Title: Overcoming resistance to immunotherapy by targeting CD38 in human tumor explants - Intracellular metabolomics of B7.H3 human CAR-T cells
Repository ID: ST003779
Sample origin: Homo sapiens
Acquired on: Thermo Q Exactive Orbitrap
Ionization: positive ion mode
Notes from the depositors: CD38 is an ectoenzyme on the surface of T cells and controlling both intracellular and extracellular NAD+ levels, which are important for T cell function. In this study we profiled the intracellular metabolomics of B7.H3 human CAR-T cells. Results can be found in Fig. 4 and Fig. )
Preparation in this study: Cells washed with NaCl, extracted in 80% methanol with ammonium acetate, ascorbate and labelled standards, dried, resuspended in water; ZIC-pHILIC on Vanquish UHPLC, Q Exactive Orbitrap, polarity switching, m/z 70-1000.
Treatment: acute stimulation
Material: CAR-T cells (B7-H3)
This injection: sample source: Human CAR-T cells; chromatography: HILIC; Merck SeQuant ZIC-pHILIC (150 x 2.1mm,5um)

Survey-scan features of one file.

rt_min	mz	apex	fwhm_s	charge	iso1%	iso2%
10.22	375.151	2.5e5	34	-	-	-
10.24	210.035	1.2e6	16	-	-	-
10.24	199.072	7.8e5	24	-	-	-
10.24	292.027	6.2e5	16	-	-	-
10.24	192.068	5.5e5	19	-	-	-
10.24	171.124	2.8e5	49	-	-	-
10.26	270.045	2.3e6	19	-	-	-
10.26	276.119	1.6e6	12	-	-	-
10.26	383.085	6.9e5	10	-	-	-
10.26	269.048	6.4e5	17	-	-	-
10.26	377.159	4.2e5	9	-	-	-
10.26	348.022	3.9e5	21	-	-	-
10.26	313.151	2.7e5	44	-	-	-
10.26	189.087	2.5e5	24	-	-	-
10.28	188.053	1.9e6	10	1	6	-
10.28	212.043	6.9e5	9	-	-	-
10.28	361.103	5.5e5	10	-	-	-
10.28	146.093	4.3e5	45	-	-	-
10.28	72.044	2.8e5	23	-	-	-
10.30	608.090	1.8e6	13	1	24	-
10.30	339.121	5.6e5	12	1	21	-
10.30	245.113	4.7e5	15	-	-	-
10.32	166.079	1.9e6	21	-	-	-
10.32	205.082	1.1e6	10	-	-	-
10.32	114.066	8.9e5	13	-	-	-
10.32	132.077	6.0e5	14	-	-	-
10.32	630.071	4.9e5	13	-	-	-
10.32	166.083	3.6e5	14	-	-	-
10.32	166.085	3.4e5	17	-	-	-
10.32	324.059	3.1e5	13	-	-	-
10.32	370.004	2.7e5	17	-	-	-
10.34	166.064	2.1e6	17	-	-	-
10.34	167.068	1.2e6	19	-	-	-
10.34	244.049	7.5e5	16	-	-	-
10.34	204.087	6.8e5	17	-	-	-
10.34	166.128	6.7e5	8	-	-	-
10.34	138.055	4.5e5	17	-	-	-
10.34	279.159	3.2e5	436	-	-	-
10.34	265.130	3.2e5	37	-	-	-
10.34	615.155	2.9e5	10	-	-	-
